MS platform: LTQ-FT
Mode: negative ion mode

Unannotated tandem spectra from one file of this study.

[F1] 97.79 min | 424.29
380.31;8
288.29;8
164.00;100
147.08;24

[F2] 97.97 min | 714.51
452.38;14
279.23;100
255.25;39

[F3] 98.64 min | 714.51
453.38;11
452.41;18
280.26;60
279.23;100
256.30;18
255.24;49

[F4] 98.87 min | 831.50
577.38;20
571.34;19
555.37;4
554.31;16
553.26;100
415.33;6
392.27;8
391.19;60
315.21;5
297.08;19
279.43;26
278.81;13
277.26;5
256.29;5
255.24;60
241.06;19

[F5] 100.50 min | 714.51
452.40;18
279.24;100
255.28;42

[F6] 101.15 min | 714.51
452.33;15
280.24;26
279.23;100
256.30;7
255.23;38

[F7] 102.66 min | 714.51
452.37;14
279.24;100
255.20;35

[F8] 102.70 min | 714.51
452.34;16
279.23;100
255.21;33

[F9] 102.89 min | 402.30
358.41;6
266.31;13
254.27;20
164.06;100
146.97;22

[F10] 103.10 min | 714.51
452.34;15
279.23;100
255.22;44

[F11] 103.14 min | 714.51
452.32;15
279.23;100
255.24;36

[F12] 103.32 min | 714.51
453.36;12
452.32;14
280.30;55
279.24;100
256.26;17
255.21;43

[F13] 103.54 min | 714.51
452.39;14
279.24;100
255.22;41

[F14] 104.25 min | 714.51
453.35;14
452.32;12
280.26;70
279.23;100
256.26;22
255.24;50
